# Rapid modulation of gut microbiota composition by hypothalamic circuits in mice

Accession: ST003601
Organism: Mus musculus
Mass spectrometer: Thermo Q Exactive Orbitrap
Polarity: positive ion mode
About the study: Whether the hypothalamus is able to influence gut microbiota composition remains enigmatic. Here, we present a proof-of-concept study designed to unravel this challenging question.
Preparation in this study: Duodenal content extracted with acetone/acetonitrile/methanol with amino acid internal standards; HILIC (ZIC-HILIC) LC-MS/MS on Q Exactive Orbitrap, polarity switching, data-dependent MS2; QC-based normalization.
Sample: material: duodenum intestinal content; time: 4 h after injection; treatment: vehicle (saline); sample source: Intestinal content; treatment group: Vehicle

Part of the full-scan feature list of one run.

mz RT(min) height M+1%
130.1591 5.28 1.3e6 -
85.0276 5.28 1.2e6 -
102.0913 5.28 9.8e5 -
286.3104 5.28 6.0e5 15
100.0841 5.28 5.8e5 -
85.0259 5.28 3.8e5 -
410.2891 5.28 3.2e5 -
174.1490 5.28 2.9e5 -
85.0244 5.28 1.4e5 -
420.3107 5.28 1.3e5 -
60.0794 5.28 8.9e4 -
146.1540 5.28 7.3e4 -
131.0815 5.28 5.6e4 -
69.0681 5.28 5.4e4 -
107.0604 5.28 4.6e4 -
170.0924 5.28 4.1e4 -
105.0740 5.28 3.9e4 -
209.1383 5.28 3.9e4 -
199.1806 5.28 3.7e4 -
95.0849 5.28 3.4e4 -
112.0870 5.28 3.4e4 -
394.2951 5.34 1.7e6 26
83.0577 5.34 6.8e5 -
384.3119 5.34 2.6e5 40
196.1696 5.34 2.4e5 -
210.1236 5.34 1.2e5 -
83.0550 5.34 1.0e5 -
272.2947 5.34 9.9e4 -
69.0690 5.34 7.8e4 -
175.0714 5.34 6.2e4 -
72.0445 5.34 5.2e4 -
124.1121 5.39 4.5e5 12
392.2794 5.39 2.9e5 -
83.0807 5.39 1.8e5 -
158.1176 5.39 1.6e5 -
390.3218 5.39 1.0e5 -
284.2948 5.39 1.0e5 -
162.1489 5.39 7.1e4 -
100.1121 5.39 6.8e4 -
178.1227 5.39 5.1e4 -
176.1135 5.39 5.1e4 -
165.1023 5.39 4.6e4 -
168.1231 5.39 4.6e4 -
135.0791 5.39 3.9e4 -
166.0975 5.39 3.6e4 -
128.1434 5.39 3.6e4 -
62.0432 5.39 3.3e4 -
358.2950 5.45 1.2e6 23
200.1645 5.45 1.0e6 10
356.2792 5.45 9.1e5 20
180.1018 5.45 8.8e5 -
60.0447 5.45 4.4e5 -
170.1175 5.45 2.8e5 -
366.2636 5.45 2.4e5 25
866.6265 5.45 1.1e5 -
384.2741 5.45 1.0e5 -
125.1073 5.45 5.7e4 -
294.2272 5.45 4.7e4 -
111.0917 5.45 4.4e4 -
355.3396 5.45 3.8e4 -
95.0563 5.45 3.8e4 -
151.0866 5.45 3.3e4 -
240.1956 5.50 2.3e5 -
137.0458 5.56 1.4e6 -
342.2636 5.56 1.1e6 21
382.2583 5.56 1.6e5 -
154.1227 5.56 1.5e5 -
245.1858 5.61 5.1e5 -
114.0914 5.61 4.7e5 -
162.1026 5.61 1.7e5 -
472.2768 5.61 1.4e5 -
330.2637 5.61 8.4e4 -
438.3209 5.61 7.7e4 -
838.5950 5.61 5.0e4 -
371.2287 5.61 4.9e4 -
188.1281 5.61 4.0e4 -
500.3942 5.61 3.9e4 -
87.0440 5.66 1.9e5 -
150.0913 5.66 1.5e5 -
340.2478 5.66 1.2e5 -
328.2479 5.66 1.1e5 21
515.3515 5.66 6.3e4 -
137.1073 5.66 4.0e4 -
299.2326 5.66 3.6e4 -
206.0845 5.72 1.4e6 9
498.3246 5.72 7.9e5 30
271.0921 5.72 1.3e5 -
402.3210 5.72 1.1e5 -
152.0706 5.72 9.2e4 -
357.2128 5.72 7.4e4 -
196.1332 5.72 5.9e4 -
840.6093 5.72 5.2e4 -
387.2234 5.72 4.3e4 -
298.1759 5.72 4.1e4 -
61.0285 5.72 3.4e4 -
226.1799 5.72 2.9e4 -
480.2773 5.77 1.1e6 27
316.2479 5.77 8.7e5 20
498.2882 5.77 8.3e5 31
536.3251 5.77 2.6e5 -
83.0810 5.77 2.0e5 -
842.6253 5.77 1.6e5 55
462.2669 5.77 1.2e5 36
277.1578 5.77 8.3e4 -
133.3296 5.77 7.9e4 -
721.3392 5.77 7.4e4 -
486.3790 5.77 5.7e4 -
228.1593 5.77 5.4e4 -
414.3212 5.77 4.2e4 -
123.0917 5.77 3.2e4 -
222.1487 5.77 3.2e4 -
142.0321 5.77 3.2e4 -
126.0207 5.77 3.1e4 -
86.0712 5.77 2.9e4 -
206.0481 5.82 1.2e6 8
410.1046 5.82 1.9e5 -
190.0498 5.82 1.6e5 -
492.1858 5.82 1.4e5 -
251.0693 5.82 1.3e5 -
130.1226 5.82 1.1e5 -
523.3379 5.82 8.4e4 -
176.1281 5.88 1.2e6 -
174.1489 5.88 3.1e5 -
83.0800 5.88 1.8e5 -
264.1592 5.88 1.3e5 -
210.0552 5.88 9.9e4 -
113.1073 5.93 1.7e6 6
116.1070 5.93 8.1e5 6
114.1276 5.93 6.6e4 -
102.0662 5.99 1.3e6 2
314.2322 5.99 6.3e5 18
496.2722 5.99 5.8e5 29
548.3360 5.99 5.4e5 26
231.1702 5.99 1.2e5 -
478.2620 5.99 1.1e5 -
132.8257 5.99 1.1e5 -
412.3056 5.99 8.2e4 -
661.3180 5.99 6.3e4 -
315.0133 5.99 4.8e4 -
719.3230 5.99 4.3e4 -
133.0767 5.99 3.6e4 -
472.3631 5.99 3.2e4 -
172.1080 5.99 3.0e4 -
143.1179 6.04 6.1e4 -
506.2781 6.09 1.4e6 -
529.2943 6.09 4.2e5 25
654.3813 6.09 3.8e5 35
408.3106 6.09 3.0e5 23
67.0418 6.09 2.8e5 -
118.0862 6.15 1.6e6 -
90.0549 6.15 1.3e6 -
128.1069 6.15 7.8e5 8
200.1644 6.15 4.5e5 9
72.0809 6.15 4.4e5 -
391.1971 6.15 4.2e5 -
229.1545 6.15 2.5e5 -
88.0757 6.15 2.1e5 -
329.1815 6.15 1.9e5 -
192.0688 6.15 1.4e5 -
141.1134 6.15 9.7e4 -
302.2322 6.15 9.3e4 -
182.9851 6.15 9.1e4 -
410.2899 6.15 8.6e4 -
758.5683 6.15 8.0e4 -
288.1552 6.15 7.0e4 -
124.0870 6.15 6.9e4 -
123.0854 6.15 6.9e4 -
442.2655 6.15 6.8e4 -
97.0760 6.15 4.5e4 -
89.1153 6.15 4.2e4 -
130.1590 6.20 1.3e6 -
384.2740 6.20 1.3e6 22
328.3206 6.20 1.1e6 21
386.2897 6.20 5.5e5 28
205.0818 6.20 3.3e5 -
458.3476 6.20 2.9e5 -
450.2847 6.20 2.4e5 23
249.1079 6.20 2.3e5 -
300.2164 6.20 1.3e5 -
312.2166 6.20 1.2e5 -
716.5217 6.20 7.9e4 -
310.3102 6.20 7.7e4 -
484.3631 6.20 6.8e4 -
228.1957 6.20 6.7e4 -
745.5561 6.20 6.2e4 -
401.3451 6.20 5.9e4 -
444.3683 6.20 4.7e4 -
117.1022 6.20 3.8e4 -
105.9535 6.20 3.5e4 -
126.0913 6.20 3.5e4 -
520.3320 6.20 3.3e4 -
154.0975 6.20 2.8e4 -
60.0447 6.26 6.7e5 -
761.3026 6.26 4.2e5 -
574.3137 6.26 2.2e5 32
216.1594 6.26 2.0e5 -
298.2009 6.26 1.5e5 -
370.2580 6.26 5.5e4 -
226.1436 6.26 4.7e4 -
164.0540 6.26 4.5e4 -
